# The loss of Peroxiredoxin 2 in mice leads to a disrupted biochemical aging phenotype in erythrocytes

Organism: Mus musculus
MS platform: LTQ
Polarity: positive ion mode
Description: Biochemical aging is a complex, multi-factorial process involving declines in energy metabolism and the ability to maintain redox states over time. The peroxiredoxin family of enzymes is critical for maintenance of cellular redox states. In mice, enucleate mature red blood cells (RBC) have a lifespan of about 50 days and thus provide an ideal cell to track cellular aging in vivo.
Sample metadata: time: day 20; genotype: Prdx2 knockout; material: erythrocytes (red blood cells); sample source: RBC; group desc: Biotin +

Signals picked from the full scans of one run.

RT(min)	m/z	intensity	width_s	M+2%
0.64	598.6	1.6e5	4	18
0.64	646.5	1.2e5	2	-
0.64	294.8	1.2e5	5	6
0.64	766.5	1.2e5	3	-
0.64	632.6	8.5e4	4	-
0.65	189.2	1.4e6	2	-
0.65	175.0	7.1e5	4	8
0.65	211.1	8.3e4	2	-
0.65	104.1	6.9e5	1	-
0.66	121.1	9.0e4	1	-
0.67	147.1	1.0e6	2	4
0.67	99.2	9.2e4	5	-
0.67	117.0	9.0e4	8	-
0.67	210.1	3.5e5	2	-
0.67	226.1	2.5e5	3	-
0.68	258.1	6.7e5	2	-
0.68	205.1	4.1e5	4	-
0.68	397.0	1.6e5	3	9
0.68	396.1	8.5e4	4	-
0.69	285.9	1.4e6	3	3
0.69	357.0	6.3e5	2	7
0.69	202.0	4.0e5	3	18
0.69	339.1	2.3e5	2	8
0.69	187.9	2.1e5	2	-
0.69	356.0	2.0e5	2	-
0.69	374.0	1.9e5	3	-
0.69	472.7	1.8e5	3	-
0.69	170.1	1.1e6	3	3
0.69	118.1	7.3e5	2	11
0.69	374.8	3.5e5	2	8
0.69	152.1	3.4e5	3	-
0.69	285.1	2.1e5	4	-
0.69	176.1	2.0e5	2	-
0.69	201.3	1.7e5	3	-
0.69	220.0	1.6e5	2	-
0.70	185.1	1.1e5	4	-
0.70	187.2	1.1e5	4	-
0.70	181.1	9.7e4	8	-
0.73	132.1	6.5e5	2	-
0.76	116.1	3.4e5	2	-
0.79	230.1	1.7e5	3	6
0.79	457.1	1.3e5	2	18
0.84	335.0	1.2e5	3	-
0.91	160.1	3.1e5	2	-
1.00	219.1	8.6e4	2	-
1.02	118.1	2.2e5	2	-
1.06	204.1	1.1e6	2	-
1.09	170.0	1.2e7	2	1
1.09	338.8	3.7e5	2	-
1.11	348.1	4.3e5	2	3
1.13	304.0	2.2e5	2	-
1.13	153.1	3.6e7	2	5
1.13	304.7	1.1e6	2	-
1.13	338.1	5.0e5	2	-
1.14	150.1	5.7e5	2	-
1.14	151.2	1.7e5	3	-
1.16	614.8	6.6e5	1	16
1.16	114.1	2.7e5	2	-
1.16	921.6	1.7e5	1	-
1.16	308.1	1.0e7	2	7
1.17	123.1	2.3e5	2	-
1.18	137.1	3.6e5	2	-
1.18	349.0	8.4e4	2	-
1.24	664.0	2.2e6	2	6
1.24	332.6	3.5e5	2	-
1.25	262.1	1.4e5	2	5
1.27	202.2	3.5e5	2	6
1.30	123.2	1.3e5	5	-
1.30	124.1	1.1e6	3	-
1.30	290.1	3.8e5	2	-
1.30	129.1	1.0e5	3	-
1.31	107.1	5.3e5	3	2
1.31	138.9	3.0e5	3	-
1.34	186.1	1.3e7	2	1
1.34	918.9	2.7e5	1	-
1.34	370.9	1.6e5	2	-
1.35	307.2	1.7e7	2	1
1.35	613.2	6.0e6	2	14
1.39	124.1	1.1e5	8	-
1.39	388.2	9.6e4	1	-
1.45	152.1	1.3e5	8	-
1.46	132.1	1.1e5	2	-
1.50	138.2	1.3e5	2	-
1.51	135.1	4.0e7	2	1
1.51	268.9	1.4e6	2	2
1.51	268.1	1.9e5	2	-
1.52	132.1	4.3e5	2	-
1.52	133.2	9.0e4	2	-
1.55	126.1	1.3e5	2	-
1.61	169.1	1.2e5	9	-
1.67	168.1	1.3e5	11	-
1.68	100.1	1.0e5	2	-
1.86	174.1	2.3e7	2	1
1.86	173.3	1.6e6	2	-
1.86	347.0	6.8e5	2	3
1.86	567.9	1.2e5	2	6
1.86	172.3	1.4e5	2	-
1.87	247.1	1.3e5	2	-
1.88	166.1	1.7e5	2	-
1.90	100.1	1.2e5	2	-
